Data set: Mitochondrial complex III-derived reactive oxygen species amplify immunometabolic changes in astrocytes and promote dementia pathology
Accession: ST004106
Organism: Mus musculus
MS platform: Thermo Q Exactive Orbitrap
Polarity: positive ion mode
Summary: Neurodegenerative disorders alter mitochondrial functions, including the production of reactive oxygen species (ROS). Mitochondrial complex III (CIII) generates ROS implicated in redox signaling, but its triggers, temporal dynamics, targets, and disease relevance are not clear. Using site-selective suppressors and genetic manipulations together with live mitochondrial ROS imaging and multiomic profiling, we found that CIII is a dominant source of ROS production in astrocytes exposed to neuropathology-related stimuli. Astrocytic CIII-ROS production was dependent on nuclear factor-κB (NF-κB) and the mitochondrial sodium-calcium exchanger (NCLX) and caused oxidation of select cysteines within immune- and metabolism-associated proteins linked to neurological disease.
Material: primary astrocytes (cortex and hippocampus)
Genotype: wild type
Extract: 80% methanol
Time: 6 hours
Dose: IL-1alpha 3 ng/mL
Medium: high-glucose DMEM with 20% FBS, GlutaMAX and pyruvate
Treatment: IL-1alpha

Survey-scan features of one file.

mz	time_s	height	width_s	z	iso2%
293.046	370	4.8e4	16	-	-
205.047	370	3.8e4	13	-	-
249.081	371	2.1e5	16	1	11
184.118	372	4.3e4	13	-	-
208.025	374	1.0e5	87	-	-
206.087	374	3.7e4	19	-	-
200.042	374	3.1e4	47	-	-
82.997	375	4.1e4	74	-	-
184.065	375	3.7e4	32	-	-
202.122	375	3.3e4	121	-	-
165.060	377	5.2e4	21	-	-
138.043	377	3.8e4	16	-	-
195.099	379	9.0e4	16	-	-
548.290	379	3.8e4	13	-	-
260.062	380	3.4e4	16	-	-
178.072	380	3.4e4	16	-	-
200.054	381	1.6e5	16	-	-
127.123	381	1.1e5	17	-	-
175.001	381	1.0e5	13	-	-
200.175	381	3.2e4	21	-	-
139.098	381	3.2e4	21	-	-
451.014	383	4.6e4	16	-	-
83.021	383	4.0e4	16	-	-
389.015	384	6.0e4	46	-	-
220.044	384	5.2e4	12	-	-
143.030	384	4.6e4	18	-	-
288.016	384	4.1e4	17	-	-
225.033	385	3.8e5	16	1	19
203.062	385	3.5e5	10	1	13
244.089	385	1.6e5	12	1	16
186.054	385	1.4e5	16	-	-
223.052	385	8.5e4	17	1	32
244.026	385	6.9e4	17	-	-
183.023	385	5.8e4	16	-	-
332.005	385	5.4e4	18	1	-
330.026	385	5.1e4	16	-	-
325.034	387	8.3e4	16	-	-
202.067	387	7.5e4	17	-	-
242.047	387	5.4e4	17	-	-
265.063	387	4.4e4	16	-	-
283.023	387	4.1e4	16	-	-
351.010	387	4.0e4	10	-	-
262.988	387	3.7e4	13	-	-
286.037	387	3.5e4	12	-	-
206.087	387	3.4e4	12	-	-
350.029	387	3.3e4	10	-	-
222.012	387	3.1e4	16	-	-
348.038	388	1.0e5	56	-	-
201.039	388	7.3e4	26	-	-
102.066	388	5.5e4	35	-	-
128.143	388	3.1e4	93	-	-
178.086	390	1.6e5	18	-	-
347.005	390	5.8e4	73	-	-
104.107	392	1.3e5	8	-	-
120.102	392	5.9e4	14	-	-
264.107	392	5.2e4	13	-	-
189.123	392	4.2e4	14	-	-
227.087	392	3.4e4	56	-	-
112.050	393	1.3e5	18	-	-
228.097	393	6.7e4	15	-	-
311.020	393	6.2e4	68	-	-
83.063	393	3.2e4	51	-	-
210.100	394	3.1e5	27	1	-
330.090	394	7.9e4	10	-	-
494.073	394	4.9e4	11	-	-
118.090	394	4.5e4	121	-	-
267.049	394	3.3e4	58	-	-
352.061	396	2.2e5	16	1	15
202.155	396	1.4e5	9	-	-
286.150	396	9.2e4	9	-	-
152.070	396	7.8e4	37	-	-
308.108	396	7.5e4	10	-	-
158.165	396	6.1e4	126	-	-
118.082	396	5.1e4	16	-	-
118.083	396	3.9e4	11	-	-
153.050	396	3.2e4	13	-	-
292.053	396	3.0e4	16	-	-
286.089	397	1.6e5	11	-	-
589.459	397	6.2e4	21	-	-
183.113	397	4.8e4	15	-	-
434.064	397	3.8e4	11	-	-
84.057	397	3.6e4	29	-	-
266.052	397	3.3e4	64	-	-
599.130	397	3.1e4	12	-	-
120.076	398	9.6e4	7	-	-
313.082	398	9.3e4	17	-	-
412.069	398	8.4e4	16	1	28
416.078	398	6.2e4	15	-	-
495.074	398	5.1e4	15	-	-
206.067	398	4.5e4	42	-	-
391.083	398	3.8e4	16	-	-
411.086	398	3.8e4	10	-	-
453.096	398	3.6e4	16	-	-
226.023	398	3.4e4	23	-	-
103.054	399	3.4e5	6	1	-
416.142	399	2.5e5	12	1	18
457.119	399	1.3e5	15	1	-
311.135	399	1.0e5	14	1	-
120.084	399	8.7e4	15	-	-
349.040	399	5.7e4	22	-	-
158.081	399	5.2e4	22	-	-
136.021	399	3.8e4	255	-	-
150.063	399	3.5e4	11	-	-
286.032	399	3.2e4	9	-	-
519.107	399	3.2e4	11	-	-
127.058	399	3.0e4	100	-	-
169.079	399	3.0e4	209	-	-
104.061	399	2.9e4	10	-	-
166.092	401	3.3e5	15	1	78
166.074	401	1.1e5	12	-	-
504.264	401	6.1e4	14	-	-
215.157	401	5.4e4	212	-	-
172.152	401	4.7e4	209	-	-
393.062	401	4.3e4	14	-	-
164.143	401	3.3e4	203	-	-
104.070	402	3.5e5	103	-	-
270.058	402	2.9e5	17	1	14
540.195	402	2.8e5	11	1	14
167.083	402	2.8e5	12	-	-
234.077	402	2.0e5	27	-	-
562.176	402	1.2e5	12	1	-
250.050	402	1.0e5	20	-	-
375.116	402	8.8e4	12	-	-
727.241	402	8.6e4	10	1	63
148.075	402	6.9e4	15	-	-
308.097	402	6.7e4	16	-	-
353.133	402	5.0e4	9	-	-
471.145	402	4.9e4	12	-	-
473.125	402	4.7e4	11	-	-
185.092	402	4.5e4	73	-	-
435.673	402	4.4e4	6	2	-
618.213	402	4.3e4	9	-	-
368.085	402	3.7e4	12	-	-
172.075	402	3.3e4	12	-	-
181.014	402	3.0e4	71	-	-
248.076	403	3.9e5	15	1	13
413.155	403	3.8e5	12	1	12
149.060	403	3.4e5	12	-	-
131.049	403	2.2e5	14	-	-
147.112	403	1.3e5	31	-	-
435.136	403	1.1e5	12	1	-
107.049	403	8.8e4	12	-	-
266.087	403	8.4e4	15	-	-
270.148	403	7.3e4	22	-	-
328.098	403	7.3e4	16	-	-
370.109	403	7.1e4	19	-	-
91.054	403	6.7e4	11	-	-
121.078	403	6.4e4	14	-	-
119.073	403	5.3e4	14	-	-
622.185	403	5.1e4	11	1	-
185.165	403	5.1e4	93	-	-
77.038	403	5.1e4	10	-	-
397.110	403	4.9e4	12	-	-
870.338	403	3.7e4	5	-	-
292.077	403	3.6e4	11	-	-
312.087	404	1.3e5	16	-	-
270.108	404	8.9e4	16	-	-
327.058	404	7.0e4	14	-	-
451.110	404	6.7e4	11	-	-
473.093	404	6.2e4	14	-	-
540.688	404	5.6e4	7	-	-
292.103	404	4.8e4	12	-	-
251.076	404	4.7e4	12	-	-
288.119	404	4.3e4	15	-	-
161.107	404	4.1e4	9	-	-
517.128	404	3.8e4	9	-	-
372.088	404	3.2e4	15	-	-
166.076	405	2.4e5	11	-	-
148.097	405	1.8e5	18	-	-
245.149	405	7.7e4	16	-	-
134.129	405	2.9e4	7	-	-
76.076	407	2.8e5	14	-	-
117.113	407	1.5e5	30	-	-
165.044	407	1.1e5	29	-	-
414.099	407	5.0e4	19	-	-
166.070	407	4.1e4	14	-	-
132.065	407	4.1e4	42	-	-
193.154	407	3.1e4	10	-	-
153.050	407	2.9e4	6	-	-
484.228	408	1.5e5	9	1	-
506.210	408	1.0e5	9	1	-
528.192	408	5.8e4	5	-	-
84.057	408	4.7e4	27	-	-
339.079	408	4.2e4	7	-	-
174.112	408	3.5e4	26	-	-
144.138	408	3.4e4	32	-	-
234.022	409	1.3e5	13	-	-
205.120	409	1.1e5	5	-	-
423.134	409	7.3e4	7	-	-
164.070	409	6.5e4	18	-	-
293.046	409	5.1e4	7	-	-
193.045	409	4.9e4	9	-	-
142.050	409	3.7e4	11	-	-
155.087	409	2.9e4	11	-	-
379.170	410	2.3e5	11	1	-
118.122	410	2.2e5	17	-	-
382.158	410	1.3e5	11	-	-
148.042	410	7.3e4	12	-	-
85.028	410	7.0e4	6	-	-
132.987	410	6.2e4	15	-	-
401.152	410	5.9e4	9	-	-
171.095	410	4.3e4	12	-	-
439.108	410	4.3e4	7	-	-
437.161	410	3.6e4	5	-	-
241.227	410	3.6e4	21	-	-
105.074	410	2.9e4	10	-	-
450.244	412	2.4e5	11	1	-
360.176	412	2.2e5	11	1	-
494.208	412	7.8e4	10	-	-
204.108	412	5.9e4	13	-	-
251.036	412	4.4e4	9	-	-
111.044	412	2.9e4	98	-	-
472.226	413	1.4e5	9	1	-
145.049	413	1.1e5	16	-	-
102.091	413	8.3e4	37	-	-
153.090	413	7.6e4	31	-	-
305.095	413	6.7e4	11	-	-
346.071	413	5.3e4	5	-	-
85.028	414	1.1e5	10	-	-
165.044	414	8.6e4	49	-	-
160.097	414	6.6e4	12	-	-
554.216	414	5.1e4	11	-	-
455.222	414	4.2e4	6	-	-
215.139	414	3.9e4	16	-	-
625.289	414	3.9e4	6	-	-
161.117	414	3.4e4	10	-	-
734.401	414	3.3e4	6	-	-
127.123	414	3.2e4	9	-	-
213.159	414	3.1e4	9	-	-
226.104	415	2.3e5	13	-	-
175.119	415	2.0e5	31	-	-
205.120	415	1.8e5	12	-	-
232.103	415	9.1e4	11	-	-
350.712	415	5.9e4	10	-	-
169.096	415	3.9e4	17	-	-
172.116	415	3.2e4	33	-	-
348.174	416	3.5e5	12	1	12
438.242	416	2.6e5	11	-	-
367.168	416	2.0e5	11	-	-
274.113	416	1.6e5	16	-	-
460.223	416	1.4e5	10	1	-
236.124	416	1.4e5	16	-	-
279.098	416	1.3e5	39	-	-
516.260	416	1.1e5	10	1	-
591.305	416	1.0e5	9	1	-
520.232	416	9.3e4	12	-	-
97.040	416	8.3e4	172	-	-
438.730	416	8.0e4	7	2	-
700.417	416	7.0e4	7	1	-
118.079	416	6.5e4	28	-	-
213.098	416	5.9e4	15	-	-
438.229	416	5.6e4	9	-	-
258.093	416	5.1e4	16	-	-
440.239	416	4.0e4	7	-	-
450.159	416	3.8e4	6	-	-
405.156	416	3.3e4	11	-	-
94.032	416	3.3e4	20	-	-
176.065	418	2.5e5	15	-	-
277.150	418	1.5e5	15	1	-
336.125	418	1.5e5	38	-	-
383.142	418	1.0e5	11	-	-
202.118	418	8.2e4	17	-	-
382.210	418	7.7e4	7	2	-
405.124	418	7.2e4	15	-	-
498.250	418	6.9e4	10	-	-
427.177	418	6.9e4	11	-	-
191.048	418	6.4e4	10	-	-
390.152	418	6.3e4	10	-	-
285.165	418	4.8e4	9	-	-
334.101	418	4.2e4	16	-	-
329.142	418	3.8e4	7	-	-
295.072	418	3.0e4	15	-	-
214.092	419	2.6e5	12	-	-
427.244	419	7.9e4	9	2	-
132.123	419	6.2e4	10	-	-
112.075	419	4.1e4	15	-	-
365.158	419	3.5e4	12	-	-
182.048	419	3.5e4	7	-	-
518.240	419	3.4e4	12	-	-
165.065	419	3.2e4	15	-	-
134.027	420	1.3e5	11	-	-
293.074	420	1.2e5	38	-	-
439.244	420	7.0e4	10	-	-
140.107	420	4.4e4	58	-	-
373.321	420	4.2e4	63	-	-
368.171	420	4.1e4	5	-	-
135.109	420	4.0e4	6	-	-
273.129	420	3.9e4	36	-	-
427.105	420	3.4e4	12	-	-
137.065	420	3.2e4	5	-	-
118.081	421	2.5e5	9	-	-
300.120	421	8.5e4	11	-	-
97.076	421	7.4e4	446	-	-
321.201	421	6.1e4	11	-	-
315.056	421	4.7e4	21	-	-
355.119	421	4.5e4	41	-	-
381.116	421	3.6e4	15	-	-
383.095	421	3.5e4	16	-	-
426.192	421	3.4e4	10	-	-
223.165	423	1.2e5	10	-	-
378.135	423	5.1e4	34	-	-
217.081	423	4.7e4	17	-	-
460.238	423	4.5e4	9	-	-
172.096	423	4.1e4	36	-	-
189.073	423	3.4e4	5	-	-
114.066	424	2.2e5	6	-	-
218.138	424	8.1e4	7	-	-
146.117	424	6.6e4	6	-	-
100.039	424	5.2e4	16	-	-
109.076	424	4.3e4	12	-	-
280.075	424	3.5e4	13	-	-
124.020	424	3.3e4	27	-	-
156.042	425	1.6e5	12	-	-
197.000	425	9.5e4	6	-	-
178.122	425	5.2e4	75	-	-
320.074	425	4.2e4	14	-	-
229.154	425	4.1e4	17	-	-
400.080	425	4.1e4	28	-	-
102.066	425	3.0e4	6	-	-
378.085	426	1.5e5	35	1	-
235.165	426	1.1e5	10	-	-
192.101	426	5.3e4	10	-	-
202.122	426	4.2e4	6	-	-
249.081	426	3.6e4	11	-	-
248.004	426	3.3e4	9	-	-
142.050	426	3.1e4	15	-	-
245.149	426	3.0e4	11	-	-
312.021	426	3.0e4	7	-	-
283.113	427	2.5e5	9	1	13
199.041	427	7.1e4	11	-	-
203.006	427	5.5e4	6	-	-
460.088	427	5.5e4	35	-	-
184.097	427	5.1e4	18	-	-
243.983	427	4.2e4	9	-	-
138.091	427	4.1e4	6	-	-
111.044	427	4.0e4	9	-	-
327.007	427	2.9e4	9	-	-
318.077	429	2.2e5	33	-	-
209.092	429	1.7e5	15	1	-
373.181	429	1.6e5	18	1	-
202.107	429	1.4e5	11	-	-
324.090	429	1.1e5	11	-	-
395.163	429	1.0e5	15	-	-
306.028	429	9.8e4	14	1	31
302.108	429	7.8e4	10	-	-
264.081	429	6.8e4	11	-	-
479.120	429	6.5e4	32	-	-
241.103	429	5.8e4	12	-	-
350.017	429	5.6e4	11	-	-
313.000	429	5.5e4	11	-	-
288.030	429	4.7e4	7	-	-
334.051	429	4.5e4	18	-	-
264.017	429	4.5e4	7	-	-
183.028	429	4.2e4	12	-	-
247.054	429	3.6e4	11	-	-
153.050	429	3.5e4	14	-	-
94.545	429	3.5e4	21	-	-
192.065	429	3.2e4	14	-	-
784.580	429	3.2e4	18	-	-
461.089	429	3.2e4	5	-	-
140.082	429	3.1e4	14	-	-
249.001	429	3.0e4	7	-	-
377.101	429	2.9e4	6	-	-
118.092	430	1.7e5	11	-	-
177.136	430	8.2e4	11	-	-
329.006	430	6.0e4	12	-	-
278.170	430	4.4e4	11	-	-
238.107	430	3.7e4	14	-	-
262.977	430	3.6e4	10	-	-
258.073	430	3.4e4	12	-	-
221.115	430	3.4e4	9	-	-
392.104	430	3.3e4	11	-	-
455.171	430	3.0e4	11	-	-
457.151	430	3.0e4	7	-	-
380.082	431	4.9e4	36	-	-
337.126	431	4.7e4	29	-	-
156.102	431	3.0e4	41	-	-
327.140	432	1.9e5	12	-	-
332.096	432	1.6e5	14	-	-
158.117	432	6.2e4	18	-	-
294.114	434	1.0e5	38	-	-
382.094	434	8.2e4	39	-	-
336.075	434	4.7e4	31	-	-
295.116	434	3.6e4	9	-	-
169.097	434	3.5e4	7	-	-
199.084	434	3.1e4	9	-	-
133.099	435	2.8e5	4	-	-
236.074	435	2.7e5	38	1	20
405.124	435	8.0e4	14	-	-
357.099	435	5.4e4	25	-	-
252.048	435	4.5e4	19	-	-
184.073	435	4.5e4	52	-	-
338.122	435	4.0e4	23	-	-
329.142	435	3.6e4	16	-	-
337.108	435	3.6e4	29	-	-
136.021	435	3.0e4	14	-	-
138.066	436	1.0e5	12	-	-
403.177	436	8.9e4	14	1	-
591.305	436	7.1e4	11	1	-
451.138	436	6.4e4	34	1	-
